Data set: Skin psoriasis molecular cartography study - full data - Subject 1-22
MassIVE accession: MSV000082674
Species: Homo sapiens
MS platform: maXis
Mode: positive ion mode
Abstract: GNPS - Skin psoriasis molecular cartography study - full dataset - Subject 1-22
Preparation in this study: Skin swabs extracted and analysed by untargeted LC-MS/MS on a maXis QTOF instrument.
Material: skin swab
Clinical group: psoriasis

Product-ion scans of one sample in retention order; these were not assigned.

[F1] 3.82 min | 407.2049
133.0827 / 11, 194.9063 / 18, 195.1104 / 13, 245.1430 / 11, 252.1438 / 22, 272.1143 / 16, 302.8955 / 14, 316.1629 / 15, 341.2346 / 14, 359.1257 / 16, 389.1479 / 11, 389.1971 / 16, 405.1873 / 13, 407.2101 / 100

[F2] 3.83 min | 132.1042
86.0959 / 20, 132.1079 / 100

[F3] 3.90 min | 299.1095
137.0580 / 20, 153.0972 / 23, 162.0720 / 16, 180.0686 / 18, 199.1071 / 16, 214.1501 / 25, 219.0990 / 13, 257.2513 / 13, 263.2472 / 21, 276.9868 / 21, 277.0674 / 31, 281.1759 / 19, 283.2619 / 15, 299.1129 / 100

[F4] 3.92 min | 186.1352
105.9362 / 5, 107.0490 / 3, 111.1180 / 6, 127.0907 / 21, 145.1049 / 12, 147.1021 / 5, 161.0974 / 7, 163.1137 / 100, 164.1167 / 5, 165.1186 / 5, 178.9319 / 4, 181.1243 / 33, 186.1312 / 86

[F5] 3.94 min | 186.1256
127.0926 / 8, 139.0802 / 11, 145.1078 / 18, 145.9267 / 3, 162.0042 / 10, 163.1147 / 100, 163.9360 / 8, 164.1218 / 19, 167.1098 / 14, 169.0868 / 7, 181.1239 / 18

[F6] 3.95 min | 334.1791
101.9342 / 66, 149.1021 / 93, 171.0982 / 72, 230.0989 / 78, 247.0838 / 44, 253.1791 / 34, 275.0570 / 100, 285.0878 / 66, 311.0685 / 59, 315.2278 / 84, 331.2158 / 41

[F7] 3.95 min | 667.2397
82.9468 / 29, 206.9667 / 19, 223.1122 / 23, 226.9178 / 22, 233.1180 / 22, 277.0950 / 22, 293.2079 / 22, 408.2463 / 22, 449.2496 / 18, 470.2591 / 26, 610.1863 / 22, 622.0391 / 28, 665.1874 / 23, 667.2362 / 100

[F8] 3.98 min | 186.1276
99.0627 / 6, 107.0544 / 7, 127.0947 / 16, 135.0260 / 9, 139.0688 / 6, 145.1021 / 12, 148.0846 / 5, 161.9713 / 8, 163.1140 / 100, 164.1201 / 15, 181.1227 / 8, 182.1221 / 8, 183.1195 / 5, 186.1298 / 81

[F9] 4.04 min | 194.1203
127.0553 / 13, 152.0790 / 15, 162.0613 / 14, 175.1474 / 31, 190.9872 / 13, 194.1205 / 100

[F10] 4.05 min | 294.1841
99.0451 / 21, 123.0453 / 18, 145.1040 / 19, 167.0654 / 21, 233.0509 / 24, 255.0096 / 19, 257.1235 / 21, 268.1006 / 16, 269.0722 / 18, 277.2126 / 17, 277.2843 / 16, 279.1878 / 23, 289.0554 / 16, 294.1877 / 100

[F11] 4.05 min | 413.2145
89.0568 / 14, 125.0935 / 14, 155.0648 / 16, 198.8659 / 16, 273.1131 / 20, 283.1106 / 11, 305.1511 / 11, 331.2147 / 35, 346.9324 / 11, 348.1802 / 10, 359.2359 / 14, 365.1691 / 11, 411.2776 / 11, 413.2089 / 100

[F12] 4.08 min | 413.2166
99.0440 / 14, 113.1378 / 11, 132.1023 / 13, 169.1324 / 12, 181.0119 / 14, 191.0660 / 11, 209.0751 / 16, 231.0477 / 16, 264.1783 / 12, 283.1606 / 11, 299.2088 / 12, 388.2778 / 18, 411.2263 / 15, 413.2118 / 100

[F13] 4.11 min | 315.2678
125.0552 / 10, 167.1006 / 8, 187.0637 / 9, 199.0489 / 8, 212.0665 / 7, 212.1982 / 100, 213.2045 / 28, 235.1736 / 13, 235.1989 / 12, 244.0833 / 10, 257.1228 / 10, 269.1793 / 10, 270.9766 / 8, 315.2664 / 33

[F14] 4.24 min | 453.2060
167.0872 / 11, 179.0737 / 15, 181.1197 / 9, 225.1214 / 19, 227.0093 / 10, 252.9788 / 9, 267.1758 / 13, 281.1035 / 11, 309.1573 / 32, 349.1965 / 13, 363.0974 / 15, 419.1981 / 18, 451.2592 / 25, 453.2073 / 100

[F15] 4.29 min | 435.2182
171.0792 / 62, 199.1151 / 44, 246.9608 / 43, 282.9652 / 48, 298.1521 / 51, 311.1658 / 77, 321.1505 / 86, 339.1527 / 69, 340.1661 / 57, 358.1626 / 61, 397.2038 / 52, 398.1992 / 44, 415.2096 / 100, 416.2172 / 80

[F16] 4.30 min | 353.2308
123.0808 / 9, 142.0580 / 16, 181.0396 / 7, 227.1188 / 11, 251.0040 / 18, 263.2100 / 11, 279.2700 / 12, 309.1096 / 14, 333.1974 / 13, 351.1624 / 9, 351.2977 / 8, 353.2264 / 100

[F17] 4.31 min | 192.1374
81.0699 / 24, 119.0223 / 14, 119.0444 / 18, 175.1472 / 11, 192.1361 / 100

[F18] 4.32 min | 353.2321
146.9943 / 74, 163.0728 / 20, 167.0692 / 66, 183.1028 / 100, 228.9649 / 97, 237.1307 / 75, 327.1570 / 20, 331.0663 / 41, 351.2010 / 59

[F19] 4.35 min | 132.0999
131.4009 / 4, 132.0008 / 27, 132.0390 / 14, 132.1010 / 100

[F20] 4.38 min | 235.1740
86.0963 / 100, 87.1006 / 41, 125.0311 / 83, 153.0440 / 9, 177.1292 / 33, 181.0404 / 25, 199.0677 / 36, 199.1289 / 39, 206.9643 / 33, 210.9595 / 36, 211.9359 / 36, 217.1389 / 28

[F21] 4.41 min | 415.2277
97.0661 / 29, 98.1031 / 43, 189.1123 / 15, 193.1514 / 21, 207.1052 / 13, 222.8500 / 19, 227.1397 / 18, 291.0670 / 18, 319.1094 / 17, 331.2095 / 17, 341.1884 / 12, 381.2054 / 17, 413.2138 / 12, 415.2308 / 100

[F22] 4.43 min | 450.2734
159.1224 / 16, 171.1054 / 16, 189.1099 / 38, 227.1282 / 51, 245.1391 / 100, 246.0961 / 20, 333.0588 / 18, 359.2473 / 15, 397.2252 / 24, 414.6776 / 20, 415.2374 / 42, 416.2369 / 27, 417.2371 / 15, 450.2793 / 15

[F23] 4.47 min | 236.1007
137.0964 / 35, 143.0434 / 68, 177.1649 / 100, 178.0803 / 62, 190.0478 / 75, 195.0880 / 39, 201.0739 / 51

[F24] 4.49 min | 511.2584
91.0529 / 27, 95.0160 / 24, 137.1001 / 29, 176.1406 / 33, 226.0864 / 19, 269.0386 / 27, 273.0948 / 20, 317.1927 / 20, 448.2434 / 20, 455.2857 / 20, 477.1943 / 21, 509.2248 / 44, 509.3040 / 23, 511.2555 / 100

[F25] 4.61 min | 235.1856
86.0952 / 100, 98.0536 / 31, 173.1270 / 39, 208.0450 / 21, 212.0131 / 23, 212.9063 / 7

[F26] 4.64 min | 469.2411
189.1646 / 23, 209.0729 / 34, 225.1068 / 26, 245.1134 / 22, 248.2076 / 23, 267.1668 / 24, 279.1224 / 20, 347.1353 / 23, 347.2140 / 23, 353.1537 / 23, 381.2267 / 27, 387.1767 / 25, 419.2441 / 21, 469.2420 / 100

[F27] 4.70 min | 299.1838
111.0860 / 8, 125.0322 / 10, 227.0102 / 7, 234.1064 / 12, 239.2366 / 17, 253.1477 / 6, 257.2506 / 25, 259.1788 / 7, 271.0771 / 2, 275.2573 / 9, 279.1935 / 6, 299.1818 / 100

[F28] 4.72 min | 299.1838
113.1003 / 15, 123.0433 / 6, 128.0762 / 13, 133.0965 / 5, 173.1237 / 11, 191.1373 / 10, 239.2268 / 10, 241.1506 / 12, 257.2506 / 5, 281.0496 / 11, 283.3083 / 17, 297.1671 / 14, 299.1823 / 100

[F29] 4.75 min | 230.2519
163.1564 / 100

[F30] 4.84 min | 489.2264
101.0742 / 7, 105.0697 / 100, 106.0727 / 4, 111.0428 / 3, 119.0504 / 7, 121.0646 / 6, 129.0504 / 3, 249.1116 / 33, 250.1168 / 4, 369.1701 / 10, 370.1678 / 3, 383.1492 / 3, 387.1772 / 3, 489.2226 / 15

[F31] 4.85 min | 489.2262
105.0695 / 100, 106.0719 / 7, 111.0412 / 3, 119.0492 / 7, 121.0626 / 4, 247.0941 / 4, 249.1118 / 19, 250.1178 / 4, 293.0988 / 3, 369.1719 / 7, 370.1663 / 4, 383.1469 / 3, 387.1795 / 3, 489.2267 / 29

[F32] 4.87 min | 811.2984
207.0860 / 3, 215.0261 / 3, 217.0912 / 4, 221.1312 / 3, 409.1631 / 8, 411.1599 / 3, 422.2592 / 4, 423.9702 / 3, 425.1349 / 100, 426.1375 / 31, 427.1374 / 12, 428.1345 / 5, 455.2234 / 4, 462.8843 / 3

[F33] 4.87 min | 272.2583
97.9887 / 26, 121.0661 / 24, 123.0808 / 19, 166.9660 / 20, 171.0376 / 29, 180.8655 / 27, 230.0183 / 21, 231.1357 / 16, 243.7422 / 8, 254.2443 / 100, 257.0475 / 11, 260.1216 / 8, 265.2160 / 21, 272.2611 / 97

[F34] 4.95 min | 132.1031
86.0950 / 37, 113.9619 / 8, 132.1008 / 100

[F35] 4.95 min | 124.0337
90.0607 / 54, 124.0351 / 100

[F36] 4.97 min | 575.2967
117.0933 / 24, 123.0446 / 22, 213.1077 / 65, 227.1187 / 22, 228.1265 / 49, 333.2074 / 21, 369.1884 / 43, 383.2027 / 40, 385.1853 / 22, 387.1974 / 42, 401.2229 / 55, 401.3577 / 24, 557.2919 / 100, 558.3045 / 33

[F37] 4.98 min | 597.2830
159.0933 / 65, 193.1564 / 66, 240.1252 / 61, 263.1032 / 100, 303.1297 / 74, 312.1904 / 75, 331.1282 / 59, 341.2299 / 95, 402.1182 / 66, 409.1759 / 87, 423.2000 / 74, 459.2784 / 74, 565.2786 / 65, 581.2807 / 53

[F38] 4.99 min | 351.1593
91.0526 / 27, 123.0809 / 14, 124.0836 / 28, 177.0887 / 28, 197.0817 / 18, 213.9697 / 24, 223.1114 / 23, 249.1926 / 20, 260.0627 / 10, 286.9990 / 17, 291.1607 / 29, 291.2239 / 5, 349.1932 / 100, 351.1542 / 95

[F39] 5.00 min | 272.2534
81.0714 / 12, 160.0860 / 11, 207.0199 / 13, 211.0834 / 21, 224.2366 / 12, 225.0909 / 12, 227.1382 / 13, 236.2025 / 6, 237.1807 / 12, 238.1635 / 15, 254.2501 / 100, 254.2863 / 10, 255.2547 / 12, 267.1057 / 15

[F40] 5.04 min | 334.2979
149.0515 / 13, 161.0555 / 9, 191.0651 / 9, 219.2046 / 9, 225.0949 / 10, 227.1267 / 9, 253.1940 / 11, 293.1862 / 11, 299.1842 / 10, 313.2126 / 10, 317.2098 / 9, 331.1562 / 8, 332.2215 / 9, 334.2939 / 100

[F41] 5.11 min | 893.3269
131.0449 / 8, 133.0907 / 9, 145.0266 / 29, 163.0802 / 8, 166.1342 / 9, 177.0569 / 100, 178.0584 / 22, 233.0608 / 9, 248.0629 / 7, 305.0816 / 8, 353.1093 / 11, 381.1658 / 8, 437.1483 / 7, 487.2037 / 8

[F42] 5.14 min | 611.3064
157.0881 / 6, 170.1201 / 6, 211.1050 / 7, 217.1830 / 7, 223.1281 / 7, 227.1331 / 12, 239.1597 / 7, 311.1844 / 7, 313.2062 / 6, 383.9011 / 8, 437.2127 / 13, 438.2205 / 6, 501.2030 / 9, 611.3077 / 100

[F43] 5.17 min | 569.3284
151.0722 / 20, 189.1070 / 21, 205.0111 / 17, 205.1404 / 20, 228.1261 / 23, 265.1330 / 22, 269.1848 / 20, 325.2278 / 17, 367.2077 / 23, 404.2251 / 20, 410.2263 / 18, 512.9012 / 19, 567.2916 / 20, 569.3364 / 100

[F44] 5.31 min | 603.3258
125.0977 / 7, 171.1007 / 19, 189.1126 / 14, 227.1266 / 57, 379.2111 / 10, 380.2110 / 6, 397.2256 / 25, 398.2253 / 10, 399.2234 / 8, 415.2344 / 100, 416.2372 / 17, 567.3079 / 24, 568.3358 / 11, 585.3272 / 19

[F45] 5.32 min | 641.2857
204.1362 / 25, 227.1309 / 22, 245.0723 / 17, 246.0733 / 21, 247.0776 / 17, 249.0895 / 17, 260.1448 / 19, 263.0781 / 17, 279.1946 / 17, 343.0884 / 18, 420.2734 / 24, 453.1797 / 100, 454.1895 / 35, 639.3176 / 22

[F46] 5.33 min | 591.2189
117.0934 / 15, 133.0794 / 22, 137.0593 / 41, 160.0531 / 25, 189.0899 / 37, 190.0960 / 16, 191.1039 / 19, 203.1094 / 34, 207.0631 / 20, 247.0569 / 100, 248.0628 / 30, 275.1057 / 16, 327.1627 / 63, 591.2144 / 28

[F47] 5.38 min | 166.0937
84.9567 / 9, 106.0357 / 22, 125.0855 / 7, 143.9938 / 12, 151.0109 / 10, 166.0944 / 100

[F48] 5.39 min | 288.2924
200.1138 / 15, 251.1918 / 5, 270.2872 / 40, 271.2797 / 29, 288.2933 / 100

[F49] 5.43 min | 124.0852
114.9688 / 12, 124.0887 / 100

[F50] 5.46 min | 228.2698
117.0004 / 14, 125.0290 / 9, 178.0092 / 10, 228.2663 / 100

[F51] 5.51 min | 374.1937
119.0483 / 55, 130.0865 / 6, 187.0891 / 6, 194.0272 / 7, 203.0886 / 6, 237.1101 / 100, 238.1150 / 6, 239.1161 / 6, 255.2310 / 18, 256.2341 / 5, 290.0561 / 5, 316.2471 / 7, 337.2374 / 6, 372.3043 / 4

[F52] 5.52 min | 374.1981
102.0929 / 10, 119.0491 / 48, 120.0541 / 14, 127.1050 / 5, 204.0729 / 5, 220.1022 / 6, 237.1084 / 100, 238.1226 / 9, 254.0917 / 6, 255.0461 / 6, 255.2321 / 38, 266.1018 / 6, 288.1012 / 6, 313.2203 / 5

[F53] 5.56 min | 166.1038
120.9833 / 86, 124.0865 / 100, 143.9963 / 69

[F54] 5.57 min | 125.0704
124.0369 / 14, 124.0887 / 100, 125.0293 / 36, 125.0844 / 44

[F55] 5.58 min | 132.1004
86.0968 / 38, 126.9963 / 8, 132.1011 / 100

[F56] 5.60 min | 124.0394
113.9672 / 100

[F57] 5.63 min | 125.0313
102.9736 / 70, 120.9779 / 100, 125.0339 / 84

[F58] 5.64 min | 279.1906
149.0209 / 15, 194.9804 / 14, 201.1273 / 16, 211.0369 / 19, 231.9752 / 10, 239.1199 / 5, 256.9801 / 13, 260.1813 / 16, 264.8851 / 7, 279.1924 / 100

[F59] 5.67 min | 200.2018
153.1030 / 21, 183.0564 / 9, 200.2026 / 100

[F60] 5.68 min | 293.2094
96.0897 / 10, 151.1102 / 5, 187.0930 / 10, 204.1050 / 9, 223.1354 / 8, 234.9768 / 8, 250.0535 / 9, 259.1248 / 9, 262.1107 / 5, 265.2014 / 5, 277.2360 / 11, 281.1442 / 7, 291.1720 / 9, 293.2081 / 100

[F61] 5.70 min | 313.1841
149.0648 / 26, 165.1271 / 24, 177.0196 / 21, 187.1085 / 49, 211.1956 / 15, 227.0713 / 19, 271.1752 / 16, 278.2205 / 22, 279.2317 / 24, 295.1775 / 35, 295.2228 / 18, 296.2943 / 17, 297.2076 / 19, 313.1830 / 100

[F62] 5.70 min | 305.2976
91.0538 / 87, 92.0573 / 12, 176.9765 / 5, 193.1217 / 10, 212.2366 / 100, 213.2404 / 11, 288.2555 / 4

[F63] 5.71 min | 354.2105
91.0566 / 18, 92.0579 / 14, 197.0232 / 13, 263.0844 / 13, 312.1238 / 9, 313.1935 / 38, 314.1829 / 34, 325.0334 / 7, 331.1947 / 100, 331.3076 / 15, 332.1934 / 50, 332.3048 / 18, 334.9329 / 13, 349.3188 / 21

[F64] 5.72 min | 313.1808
91.0517 / 47, 159.1112 / 65, 163.1141 / 67, 173.0971 / 67, 187.1229 / 85, 213.1126 / 58, 217.0682 / 48, 261.2293 / 54, 264.1257 / 48, 271.1386 / 49, 275.2145 / 76, 277.2119 / 100, 278.2762 / 59, 296.2867 / 48

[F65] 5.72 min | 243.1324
172.1095 / 21, 207.1387 / 19, 243.1309 / 100

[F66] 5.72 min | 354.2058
95.0346 / 14, 178.0267 / 12, 193.1626 / 12, 213.0613 / 11, 255.1072 / 10, 264.2039 / 17, 309.2554 / 11, 313.1838 / 61, 314.1929 / 21, 331.1926 / 100, 331.3114 / 22, 332.1978 / 24, 334.2150 / 10, 352.2225 / 10

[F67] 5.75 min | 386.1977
105.0687 / 100, 106.0720 / 34, 119.0481 / 26, 145.0969 / 25, 185.0891 / 35, 190.0965 / 30, 203.1081 / 34, 233.1531 / 33, 249.1154 / 74, 249.1501 / 29, 250.1144 / 19, 255.1194 / 32, 367.2936 / 27, 369.1639 / 92

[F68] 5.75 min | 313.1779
92.0570 / 97, 159.0108 / 100, 162.1349 / 33, 227.0669 / 30, 242.0811 / 30, 249.1884 / 35, 257.1237 / 46, 261.1867 / 36, 277.1320 / 50, 277.2193 / 87, 295.1876 / 22, 295.2330 / 29, 296.2942 / 57, 313.1782 / 28

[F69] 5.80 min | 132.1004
91.2874 / 4, 116.0028 / 20, 132.1018 / 100

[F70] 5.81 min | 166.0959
124.0884 / 72, 125.9873 / 30, 162.0135 / 33, 166.0967 / 100

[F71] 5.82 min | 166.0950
124.0847 / 100, 125.0794 / 35, 144.0019 / 43, 162.0034 / 36

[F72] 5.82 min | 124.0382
113.9616 / 53, 124.0364 / 100

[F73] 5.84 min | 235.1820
86.0969 / 10, 87.1005 / 7, 217.0357 / 7, 217.1093 / 9, 217.1979 / 12, 218.0927 / 9, 235.1827 / 100

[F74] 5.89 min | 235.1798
86.0812 / 86, 90.9386 / 13, 111.1180 / 100, 173.0889 / 47, 193.9564 / 52, 211.9585 / 42, 212.9344 / 76

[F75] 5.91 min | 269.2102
141.1298 / 21, 155.1027 / 14, 179.0733 / 17, 183.1925 / 4, 183.2353 / 6, 208.0945 / 9, 251.1922 / 15, 267.1654 / 13, 269.2084 / 100

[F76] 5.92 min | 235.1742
86.0961 / 33, 125.0344 / 15, 147.1146 / 5, 194.9226 / 9, 235.1726 / 100

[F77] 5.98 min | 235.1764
86.0957 / 100, 155.0681 / 22, 173.9157 / 16, 190.0932 / 29, 212.9679 / 57, 219.2013 / 29

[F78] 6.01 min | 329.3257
107.0651 / 12, 109.1019 / 15, 123.0773 / 12, 271.2278 / 12, 289.1705 / 8, 292.3042 / 11, 293.2839 / 7, 310.3130 / 100, 311.1805 / 4, 311.3066 / 12, 327.1500 / 6, 327.1787 / 8

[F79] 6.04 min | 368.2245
105.0691 / 7, 197.0278 / 8, 233.1119 / 6, 309.1992 / 6, 321.1680 / 8, 327.1956 / 65, 328.2032 / 9, 345.2094 / 100, 346.2210 / 9, 347.2043 / 10, 351.2891 / 7, 352.2315 / 7, 363.2387 / 11, 366.2086 / 7

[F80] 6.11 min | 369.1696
91.0522 / 21, 126.0526 / 17, 167.9966 / 26, 251.1904 / 13, 265.0869 / 10, 282.1147 / 10, 282.1611 / 13, 315.2544 / 16, 327.2014 / 25, 328.1970 / 13, 337.1982 / 10, 345.2068 / 100, 349.2637 / 13, 353.3349 / 13

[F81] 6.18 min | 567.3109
149.0977 / 9, 157.0852 / 9, 161.0993 / 9, 185.0549 / 9, 211.0970 / 10, 235.0238 / 12, 267.0810 / 13, 371.2423 / 10, 485.2091 / 12, 489.3011 / 11, 492.3946 / 11, 511.2008 / 15, 565.4006 / 12, 567.3137 / 100

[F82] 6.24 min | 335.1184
101.0634 / 27, 115.0742 / 20, 214.9883 / 8, 241.0921 / 13, 241.2723 / 23, 261.1801 / 18, 295.1640 / 21, 333.2465 / 10, 333.3348 / 100, 335.1215 / 15

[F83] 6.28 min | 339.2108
159.0516 / 17, 227.0844 / 45, 263.2382 / 7, 279.2721 / 16, 283.1404 / 100, 303.2607 / 5, 318.9461 / 13, 337.2036 / 34, 337.3367 / 12, 337.3605 / 8

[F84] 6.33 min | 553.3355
93.0698 / 12, 162.1053 / 17, 193.0480 / 14, 227.1252 / 15, 234.1986 / 12, 239.1260 / 18, 270.0301 / 11, 313.2051 / 11, 325.8949 / 14, 343.2447 / 11, 351.1755 / 10, 386.1751 / 11, 531.5261 / 13, 553.3293 / 100

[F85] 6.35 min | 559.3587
111.0820 / 18, 125.1010 / 28, 166.1291 / 20, 189.1101 / 44, 227.1273 / 100, 371.2460 / 89, 372.2524 / 28, 397.2226 / 82, 415.2334 / 63, 481.3380 / 21, 499.3483 / 37, 512.1868 / 21, 541.3374 / 42, 542.3358 / 20

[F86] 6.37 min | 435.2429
83.0471 / 14, 274.7451 / 14, 334.2331 / 14, 354.8863 / 12, 355.2304 / 10, 355.2835 / 100, 356.2793 / 39, 361.1801 / 21, 372.2307 / 23, 387.1673 / 15, 416.3289 / 11, 431.0964 / 12, 433.2788 / 12, 435.2372 / 52

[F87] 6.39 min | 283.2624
81.0732 / 100, 85.0996 / 66, 95.0822 / 63, 121.1027 / 69, 139.0705 / 82, 155.1788 / 26, 163.1430 / 71, 167.1479 / 97, 196.1066 / 64, 199.1707 / 52, 265.1748 / 66, 281.2433 / 62

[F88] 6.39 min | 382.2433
91.0575 / 19, 129.0498 / 19, 174.1111 / 24, 195.1173 / 23, 241.0937 / 23, 266.0612 / 21, 281.2516 / 20, 331.2204 / 19, 341.2115 / 62, 342.2234 / 19, 359.2208 / 84, 360.2305 / 26, 363.3096 / 100, 364.3155 / 36

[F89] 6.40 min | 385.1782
113.0591 / 19, 162.9657 / 15, 224.1236 / 16, 261.2504 / 22, 286.1456 / 14, 297.2832 / 26, 299.1158 / 18, 313.1564 / 17, 327.2638 / 16, 351.2233 / 16, 362.2208 / 13, 365.2957 / 15, 383.3134 / 14, 385.1737 / 100

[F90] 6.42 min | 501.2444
141.1624 / 23, 217.1405 / 28, 271.1847 / 21, 298.9768 / 21, 381.2922 / 22, 433.1960 / 30, 434.1924 / 25, 451.2028 / 44, 456.2053 / 36, 457.2290 / 27, 479.2448 / 29, 485.3589 / 41, 499.3751 / 23, 501.2396 / 100

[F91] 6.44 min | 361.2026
91.0511 / 34, 155.0816 / 23, 183.0611 / 16, 241.0849 / 11, 281.2440 / 100, 282.2480 / 10, 283.1859 / 22, 312.1627 / 17, 316.1399 / 16, 324.2550 / 12, 326.2345 / 23, 327.2740 / 42, 345.2806 / 21, 359.1581 / 22
